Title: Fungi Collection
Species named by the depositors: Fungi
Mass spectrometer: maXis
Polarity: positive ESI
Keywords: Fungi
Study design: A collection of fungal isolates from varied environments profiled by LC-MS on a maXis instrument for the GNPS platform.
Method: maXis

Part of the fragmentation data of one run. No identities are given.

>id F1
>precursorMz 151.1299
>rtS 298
mass/charge	I(rel)
121.0699	164
127.9930	128
134.0967	448
135.1015	999
136.0894	90
136.1078	372
138.0238	107
139.0140	110
//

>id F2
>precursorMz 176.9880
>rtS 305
mass/charge	I(rel)
90.9856	80
97.9953	346
99.9912	103
101.0016	252
107.0005	636
108.0013	77
108.9884	118
116.0048	773
117.0018	122
125.0106	227
126.0060	61
136.9478	53
137.0011	489
137.9987	92
138.9896	59
140.0092	69
146.0071	999
147.0047	327
148.0032	67
//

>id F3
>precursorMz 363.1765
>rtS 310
mass/charge	I(rel)
95.0472	179
97.0300	52
107.0481	59
119.0852	59
123.0449	207
124.0489	65
131.0823	81
133.0707	41
135.0437	51
138.0602	46
141.1229	37
145.1051	37
147.0792	88
149.0618	37
151.0404	146
161.0542	104
163.0462	47
175.0759	64
177.1162	63
203.1334	84
206.9946	37
221.1432	44
231.1377	83
235.1692	304
249.1389	70
259.1634	156
260.1714	83
281.1709	301
282.1482	37
282.1751	39
283.1641	71
303.1520	423
304.1390	105
304.1623	266
305.1371	42
363.1803	999
//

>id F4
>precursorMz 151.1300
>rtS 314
mass/charge	I(rel)
122.0035	155
122.0984	105
127.9885	150
132.0071	166
134.0948	481
135.1051	999
136.1059	168
138.0105	127
151.1286	845
//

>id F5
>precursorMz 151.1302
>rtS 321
mass/charge	I(rel)
91.0084	91
100.0132	100
106.0656	78
110.0037	90
120.0695	158
129.0119	88
130.0067	86
133.0863	152
134.0954	374
135.1044	999
136.1086	191
138.0253	190
139.0179	102
148.1157	124
151.1319	324
//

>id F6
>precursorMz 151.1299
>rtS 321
mass/charge	I(rel)
94.0648	106
108.0211	75
115.0597	103
120.0816	270
130.0142	82
133.0886	108
134.0958	438
135.1033	999
136.1086	107
138.0120	74
139.0148	151
149.1156	66
//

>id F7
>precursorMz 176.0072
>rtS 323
mass/charge	I(rel)
89.9766	95
97.9975	347
98.9963	63
106.9993	326
108.0008	57
110.0099	78
116.0064	999
117.0035	112
125.0089	225
137.0004	445
138.9452	57
140.9496	50
146.0069	537
146.9980	74
//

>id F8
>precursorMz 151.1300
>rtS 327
mass/charge	I(rel)
90.0103	120
120.0733	205
134.0965	387
134.9495	101
135.1052	999
136.1091	473
138.0156	156
151.1278	105
//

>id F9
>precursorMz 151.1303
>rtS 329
mass/charge	I(rel)
108.0128	73
109.0133	74
120.0761	192
134.0969	335
134.9454	120
135.1035	999
136.1027	270
138.0168	81
151.1321	185
//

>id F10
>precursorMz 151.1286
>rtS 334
mass/charge	I(rel)
89.9991	99
107.0696	87
109.0186	98
120.0759	94
134.0952	551
135.1026	999
136.1051	323
138.0272	114
//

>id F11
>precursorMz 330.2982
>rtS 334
mass/charge	I(rel)
130.0921	38
154.9348	37
176.9007	67
190.0460	35
252.2711	39
254.2839	37
255.2838	35
264.2573	93
265.2499	91
266.2866	53
270.2635	62
282.2759	89
294.2598	58
294.2837	66
300.2820	145
312.2977	151
313.2989	63
330.2964	999
//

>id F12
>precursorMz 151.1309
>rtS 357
mass/charge	I(rel)
108.0206	69
108.0736	55
115.0522	52
120.0804	150
121.0770	49
129.0142	110
134.0948	373
135.1040	999
136.1011	55
138.0170	57
148.1030	49
//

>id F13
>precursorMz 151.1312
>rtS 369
mass/charge	I(rel)
108.0161	45
120.0767	72
122.0596	63
132.0083	45
134.0982	274
135.1044	999
136.1028	96
151.1332	156
//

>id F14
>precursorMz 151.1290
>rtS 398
mass/charge	I(rel)
120.0785	153
133.0862	69
134.0958	474
135.1033	999
136.1080	228
137.1139	40
138.0083	31
151.1292	211
//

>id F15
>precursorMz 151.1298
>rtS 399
mass/charge	I(rel)
120.0802	77
134.0974	410
134.9337	36
135.1044	999
136.1023	73
139.0272	44
148.1122	34
149.1203	73
151.1306	183
//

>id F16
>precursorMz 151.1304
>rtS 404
mass/charge	I(rel)
120.0793	77
134.0964	322
135.1047	999
136.1081	143
149.0285	69
151.1293	232
//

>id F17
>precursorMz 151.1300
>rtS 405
mass/charge	I(rel)
107.0672	55
108.0791	57
120.0801	136
121.0823	31
122.0977	31
134.0968	411
135.1034	999
136.1055	159
138.0237	68
149.0231	34
151.1289	273
//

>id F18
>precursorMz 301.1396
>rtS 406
mass/charge	I(rel)
118.9991	52
146.9951	46
147.9921	69
162.9762	147
165.0099	60
240.0088	67
240.9809	73
301.1390	999
//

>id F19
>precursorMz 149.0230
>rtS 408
mass/charge	I(rel)
106.0644	46
107.0738	52
120.0781	152
121.0298	41
123.9609	40
126.9958	53
134.0958	395
135.1029	999
136.1077	163
149.0236	351
//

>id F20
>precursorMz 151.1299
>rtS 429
mass/charge	I(rel)
120.0798	105
134.0957	291
135.1037	999
136.1059	137
151.1293	105
//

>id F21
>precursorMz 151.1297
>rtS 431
mass/charge	I(rel)
120.0807	114
121.0866	37
134.0946	325
135.0288	37
135.1040	999
136.1036	118
151.1297	205
//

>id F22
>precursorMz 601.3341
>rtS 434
mass/charge	I(rel)
319.1513	78
321.1725	107
601.3320	999
//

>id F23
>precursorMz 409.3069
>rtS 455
mass/charge	I(rel)
133.1020	55
153.0721	44
167.0961	52
169.1047	42
180.0715	57
181.0985	35
182.1073	39
185.1318	88
195.1160	54
207.1047	42
209.1418	76
213.1230	91
214.1304	73
219.1016	36
221.1335	146
223.1425	64
225.1280	36
225.1649	36
233.1357	66
241.1594	60
247.1450	86
253.1399	54
265.1493	50
265.1915	57
266.1692	67
267.1546	63
280.1799	39
295.2078	38
307.2168	38
309.2089	57
309.2253	53
321.2190	49
333.1193	43
391.2983	97
394.4388	50
409.3101	999
//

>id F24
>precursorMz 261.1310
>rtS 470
mass/charge	I(rel)
216.5211	78
261.1295	999
//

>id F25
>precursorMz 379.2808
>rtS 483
mass/charge	I(rel)
100.9964	43
303.2264	75
304.2584	65
337.1646	66
377.2805	40
379.2802	999
//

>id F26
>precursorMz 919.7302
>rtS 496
mass/charge	I(rel)
319.2157	357
565.9421	352
638.4812	798
677.9661	547
917.6747	424
917.7257	625
919.7363	999
//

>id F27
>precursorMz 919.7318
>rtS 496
mass/charge	I(rel)
337.2723	419
454.9507	377
677.9749	999
789.9694	395
917.7214	712
//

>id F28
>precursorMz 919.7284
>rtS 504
mass/charge	I(rel)
135.1136	103
263.2437	137
302.2036	93
317.1841	152
317.2171	306
319.2203	236
320.2231	100
321.2411	86
601.4865	93
603.5257	130
617.4766	127
617.5140	86
619.4595	136
622.4897	110
624.4673	130
635.5054	113
636.4464	139
637.4275	97
637.4659	189
638.4850	266
639.4668	241
639.5410	85
640.4466	89
640.5157	101
641.4881	148
677.9609	92
789.8997	139
789.9980	145
915.7913	148
916.7096	155
917.7125	999
919.7311	645
//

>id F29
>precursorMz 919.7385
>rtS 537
mass/charge	I(rel)
317.2105	355
677.9448	277
789.9773	320
917.6608	562
919.7393	999
//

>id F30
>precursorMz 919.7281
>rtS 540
mass/charge	I(rel)
317.2083	357
635.5069	540
638.4694	729
657.9880	367
677.9670	999
678.0133	444
789.9329	500
789.9983	494
917.6566	428
917.7089	688
//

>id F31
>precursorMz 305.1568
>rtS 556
mass/charge	I(rel)
206.9698	41
228.9683	34
258.9741	29
305.1569	999
//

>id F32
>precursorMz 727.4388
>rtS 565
mass/charge	I(rel)
552.3201	56
685.4230	999
686.4307	765
687.4421	155
688.4460	83
//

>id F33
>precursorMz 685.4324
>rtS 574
mass/charge	I(rel)
683.3827	81
685.4294	999
//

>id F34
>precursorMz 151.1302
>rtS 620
mass/charge	I(rel)
93.0766	46
108.0140	118
110.0094	48
120.0757	103
128.0237	48
132.0049	80
132.9261	53
134.0968	286
134.9400	74
135.0173	73
135.1046	999
136.1096	159
138.0146	74
151.1336	179
//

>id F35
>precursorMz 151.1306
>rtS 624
mass/charge	I(rel)
132.0047	165
134.0953	665
135.1026	999
136.1045	205
151.1308	290
//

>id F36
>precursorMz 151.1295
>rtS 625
mass/charge	I(rel)
110.0078	257
112.0032	120
134.0992	516
135.1027	999
136.1002	334
151.1324	618
//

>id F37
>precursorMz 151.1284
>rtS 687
mass/charge	I(rel)
94.0676	67
98.9945	38
108.0149	39
118.0670	36
120.0803	135
122.0969	56
134.0973	387
135.1035	999
136.1021	142
138.0197	58
151.1303	224
//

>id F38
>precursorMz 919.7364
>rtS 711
mass/charge	I(rel)
565.9703	576
678.9835	433
789.9254	433
789.9796	472
917.6260	604
917.6825	999
917.7283	785
//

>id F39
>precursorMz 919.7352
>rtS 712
mass/charge	I(rel)
262.2207	330
319.2429	349
565.9357	354
789.9688	699
917.7321	999
919.7244	630
//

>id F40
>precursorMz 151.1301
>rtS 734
mass/charge	I(rel)
120.0809	87
134.0975	330
135.1042	999
136.1086	118
151.1289	151
//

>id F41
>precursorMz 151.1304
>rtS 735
mass/charge	I(rel)
107.0722	31
110.0074	79
115.0548	34
120.0790	85
134.0961	416
135.1042	999
136.1106	104
151.1270	249
//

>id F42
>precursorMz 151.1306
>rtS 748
mass/charge	I(rel)
109.9980	83
118.0593	165
119.0703	75
120.0809	107
128.0222	74
134.0935	368
135.1032	999
136.1072	120
151.1284	166
//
